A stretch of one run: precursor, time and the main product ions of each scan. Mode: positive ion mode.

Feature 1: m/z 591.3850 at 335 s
479.256 12
480.268 4
589.396 3
591.385 100

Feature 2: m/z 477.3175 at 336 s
153.045 3
365.192 23
366.195 4
475.272 4
477.318 100

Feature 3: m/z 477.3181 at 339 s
253.067 1
365.192 21
366.197 6
367.193 2
417.295 1
477.317 100

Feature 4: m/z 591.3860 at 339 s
367.132 3
461.249 4
479.259 12
480.262 5
591.385 100

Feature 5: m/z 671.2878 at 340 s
575.502 3
671.290 100

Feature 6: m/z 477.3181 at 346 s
171.057 7
305.169 5
362.226 15
365.191 19
417.295 15
474.351 29
475.348 11
477.317 100

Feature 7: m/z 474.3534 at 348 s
362.226 10
365.191 9
417.295 5
472.255 10
474.354 100

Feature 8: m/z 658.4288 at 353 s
228.136 2
246.148 4
247.132 2
256.132 2
274.147 6
292.155 17
310.173 2
374.160 5
426.259 8
427.269 2
486.282 14
487.292 4
538.388 3
546.301 5
598.407 12
599.420 4
658.427 100

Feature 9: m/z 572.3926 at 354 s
202.118 2
248.127 6
266.136 5
267.142 2
288.121 3
317.176 3
348.144 2
400.247 7
401.245 2
460.268 10
461.272 4
512.372 10
513.372 4
569.326 2
570.325 2
572.392 100

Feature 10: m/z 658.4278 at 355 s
228.137 3
246.145 8
256.124 3
274.144 6
292.154 9
293.154 3
310.165 4
314.137 3
374.160 6
426.262 6
427.258 2
486.280 9
487.288 2
538.382 4
539.394 2
546.300 3
598.405 12
599.410 4
658.426 100

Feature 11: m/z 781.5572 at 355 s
301.139 7
391.282 74
392.281 13
393.284 7
413.264 100
414.271 25
415.274 7
693.995 5
766.731 6
777.566 13
777.735 13
777.992 10
778.237 5
778.533 8
779.501 10

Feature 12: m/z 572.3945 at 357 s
202.115 3
203.116 1
220.129 3
230.116 1
248.125 6
249.128 1
266.139 6
267.141 1
288.118 2
317.175 1
348.140 3
349.141 1
400.244 8
401.248 3
460.266 11
461.276 3
462.284 1
512.371 11
513.377 3
514.374 1
569.313 1
570.325 1
572.392 100

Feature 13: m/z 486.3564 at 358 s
262.104 3
374.230 20
375.232 5
376.237 1
483.357 2
484.359 2
486.354 100

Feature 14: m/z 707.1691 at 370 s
299.062 2
355.070 2
357.067 2
361.035 2
549.484 2
563.508 2
565.484 2
571.467 2
703.499 4
704.486 4
705.490 4
707.169 100

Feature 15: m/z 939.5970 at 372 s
219.171 1
301.175 1
471.238 1
472.241 1
527.291 1
631.403 1
639.426 1
661.408 2
662.408 1
937.596 1
939.596 100

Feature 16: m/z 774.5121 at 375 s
242.156 5
260.164 7
261.152 4
270.145 6
277.110 6
288.155 10
295.119 6
316.156 5
334.171 7
352.174 5
542.348 6
543.341 5
600.354 4
602.374 9
654.472 9
712.467 5
714.486 20
715.494 7
772.499 18
774.515 100

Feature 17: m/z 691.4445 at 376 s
187.068 4
205.079 5
215.066 3
223.092 2
233.079 7
251.091 11
269.101 11
270.103 3
325.162 3
347.145 2
459.270 4
516.333 3
517.333 2
519.292 6
520.305 2
549.489 51
550.489 19
551.493 6
571.400 5
572.401 2
579.316 2
628.453 3
631.416 13
632.436 7
633.430 2
688.475 20
689.482 12
691.441 100

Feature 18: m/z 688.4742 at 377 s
205.084 6
233.080 5
251.093 14
269.098 13
280.260 5
305.172 4
308.148 7
325.159 4
404.210 3
459.281 3
516.328 15
517.341 3
519.290 6
549.484 100
550.490 23
571.400 4
574.332 3
576.349 4
628.458 15
629.456 10
631.421 10
632.423 4
685.430 5
686.457 16
688.477 95

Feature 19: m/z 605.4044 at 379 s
179.063 2
189.048 2
197.075 1
207.061 2
208.062 1
225.072 8
226.074 1
281.139 1
299.146 1
321.132 2
381.148 1
433.257 7
434.261 2
489.314 1
490.314 1
493.277 5
494.284 2
545.380 14
546.385 5
547.384 1
602.439 5
603.442 3
605.403 100

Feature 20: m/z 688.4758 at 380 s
233.077 5
251.091 15
290.130 4
308.143 5
313.276 4
404.206 5
514.308 4
516.328 17
519.301 6
549.488 65
550.493 12
576.345 5
577.355 4
628.452 13
629.455 8
631.417 8
685.425 8
686.457 19
688.474 100

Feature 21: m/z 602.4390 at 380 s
161.051 4
179.061 3
207.063 7
225.072 29
281.135 2
321.130 3
376.174 2
378.189 5
433.256 16
434.250 2
488.293 8
489.309 2
490.314 13
491.318 4
493.271 8
494.265 3
545.379 29
546.387 6
599.421 4
600.425 31
602.438 100

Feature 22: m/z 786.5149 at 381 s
254.150 3
272.165 5
273.152 2
282.147 6
300.160 9
301.159 2
310.142 3
318.169 5
328.157 6
346.161 15
347.171 5
364.178 7
442.219 5
502.236 3
554.345 8
555.349 3
614.366 8
615.375 3
666.468 4
667.474 3
668.489 1
674.389 3
675.395 2
726.490 11
727.499 8
728.513 3
784.555 2
786.512 100

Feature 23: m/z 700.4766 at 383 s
228.136 2
229.130 1
246.152 2
256.132 4
257.133 1
274.143 4
284.126 1
292.154 1
302.139 4
320.151 9
321.154 1
360.142 1
416.203 6
417.206 1
476.230 1
528.327 13
529.335 5
530.330 1
584.391 2
588.351 2
589.352 1
640.452 14
641.460 4
700.476 100

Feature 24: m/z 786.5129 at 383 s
254.153 5
282.147 8
300.158 9
310.138 4
318.171 6
328.155 7
346.166 9
364.181 6
502.232 4
554.344 5
614.362 8
615.373 3
616.387 3
666.476 6
667.477 4
726.496 8
727.504 8
786.510 100

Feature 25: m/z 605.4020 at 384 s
225.069 6
433.262 4
490.308 5
493.275 8
545.378 10
546.381 4
602.440 26
603.432 19
605.401 100

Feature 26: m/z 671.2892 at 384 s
549.481 2
571.465 2
671.288 100

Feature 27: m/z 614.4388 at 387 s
372.172 1
390.190 6
391.195 1
502.313 18
503.316 7
504.320 1
573.307 3
574.307 2
614.438 100

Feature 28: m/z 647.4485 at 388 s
423.204 6
517.308 3
535.324 12
536.325 4
645.465 3
647.449 100

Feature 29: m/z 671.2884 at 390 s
669.457 18
671.287 100

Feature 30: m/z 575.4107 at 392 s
571.415 5
572.423 7
573.394 11
575.410 100

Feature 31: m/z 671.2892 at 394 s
571.474 2
669.462 13
671.286 100

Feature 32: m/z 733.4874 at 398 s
279.087 9
449.212 14
561.342 11
562.341 7
618.395 3
621.351 11
622.364 4
673.466 9
730.520 16
731.518 15
733.486 100

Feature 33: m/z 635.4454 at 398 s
521.305 4
523.325 10
633.432 32
635.445 100

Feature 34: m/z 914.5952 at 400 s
308.154 5
314.175 7
326.181 7
332.189 8
354.167 10
360.177 5
372.176 11
378.189 5
400.170 11
418.186 7
682.431 5
742.453 7
744.461 6
794.554 6
797.594 6
854.575 12
855.588 10
856.595 6
911.615 11
914.595 100

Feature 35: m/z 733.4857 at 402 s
233.080 7
239.094 2
251.091 3
261.075 5
279.086 15
297.097 13
298.102 5
305.168 2
353.159 3
449.214 3
477.320 2
505.279 4
561.340 6
562.344 6
617.402 2
618.401 3
619.395 2
621.369 5
622.377 3
673.465 14
674.469 5
675.470 3
729.506 2
730.523 13
731.516 15
733.487 100

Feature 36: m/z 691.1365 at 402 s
299.069 3
687.475 4
688.478 4
689.504 9
691.136 100

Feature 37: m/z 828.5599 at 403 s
288.162 4
306.168 5
313.185 4
318.173 3
334.161 8
374.160 10
477.314 4
486.355 4
544.283 6
546.298 3
553.386 8
575.359 4
598.403 3
656.416 11
657.422 4
658.431 8
710.536 5
716.436 3
768.540 16
769.540 15
770.557 14
771.560 4
825.599 11
826.593 5
828.562 100

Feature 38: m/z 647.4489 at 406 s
423.202 4
479.272 1
535.326 13
536.330 5
537.338 2
591.386 1
647.452 100

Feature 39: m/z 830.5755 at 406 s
260.162 3
277.111 4
288.163 4
295.126 5
306.171 5
313.178 3
316.157 4
334.169 7
486.277 7
553.386 5
554.393 4
598.412 5
656.415 5
658.437 7
659.434 5
710.527 4
769.555 4
770.549 12
771.553 9
826.595 4
828.564 18
830.578 100

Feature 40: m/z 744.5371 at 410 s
205.081 7
244.138 4
251.090 11
269.101 16
290.139 3
305.172 3
308.152 7
309.153 3
403.210 5
460.263 6
461.269 4
489.315 6
515.334 5
570.380 4
572.397 17
573.398 6
575.356 8
630.400 4
632.414 9
633.419 3
635.372 4
682.513 4
684.520 10
685.519 6
687.479 10
688.497 4
742.525 23
744.538 100

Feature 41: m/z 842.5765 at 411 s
254.152 4
272.165 3
273.146 2
282.150 5
300.159 8
301.163 2
318.171 6
319.168 2
328.159 3
346.166 17
347.169 4
364.180 4
498.283 3
527.330 2
558.302 4
587.353 2
610.406 6
611.420 2
670.430 7
671.433 4
722.529 5
723.538 2
730.450 5
731.458 2
782.556 11
783.560 5
840.571 2
842.576 100

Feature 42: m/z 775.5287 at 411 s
551.287 12
663.411 12
664.419 5
772.565 6
773.556 5
775.535 100

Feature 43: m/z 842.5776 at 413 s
254.152 4
282.151 3
300.161 9
305.149 2
318.167 6
328.156 4
346.162 11
347.170 3
364.177 5
498.281 5
558.298 3
610.400 6
649.491 2
670.429 8
671.424 6
722.530 2
723.531 3
730.442 4
761.599 3
782.553 11
783.567 8
784.566 3
842.573 100

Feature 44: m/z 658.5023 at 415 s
161.047 6
179.059 3
189.046 3
207.060 12
225.072 40
226.073 3
265.064 5
322.123 3
377.191 21
434.246 11
435.258 3
437.215 10
489.319 33
490.326 3
546.375 17
547.382 6
548.389 3
549.341 23
550.344 3
553.384 3
601.443 49
602.448 7
656.487 9
658.501 100

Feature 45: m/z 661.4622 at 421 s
225.070 5
377.192 8
437.208 6
489.314 6
549.352 6
601.450 6
658.493 10
659.468 21
661.463 100

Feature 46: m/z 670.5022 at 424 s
334.128 3
428.241 2
446.252 14
447.252 5
558.379 26
559.383 7
560.389 2
670.500 100

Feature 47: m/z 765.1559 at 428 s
356.075 4
761.527 5
763.524 6
765.158 100

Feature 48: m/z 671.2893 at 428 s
670.501 6
671.290 100
671.511 5

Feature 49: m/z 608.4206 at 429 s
605.441 4
608.421 100

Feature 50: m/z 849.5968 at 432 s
845.611 3
847.573 6
847.888 4
849.604 100

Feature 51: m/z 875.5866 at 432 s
259.098 6
277.106 5
287.095 6
305.104 12
323.114 22
324.114 3
362.159 3
591.313 3
643.424 5
644.427 3
700.483 6
701.489 4
703.438 7
755.546 4
760.486 3
812.605 6
813.601 3
815.569 13
816.572 4
871.623 10
872.628 46
873.628 32
875.591 100

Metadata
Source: Pseudomonas fluorescens
Mass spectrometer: Bruker micrOTOF II
Study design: LC-MS/MS of a large collection of Pseudomonas fluorescens isolates from the wheat rhizosphere (UK). Each run is a different isolate; there is no treatment or control design.
Setting: wheat rhizosphere
Method: Bruker micrOTOF II LC-MS/MS
Study: Large Pseudomonas UK Collection
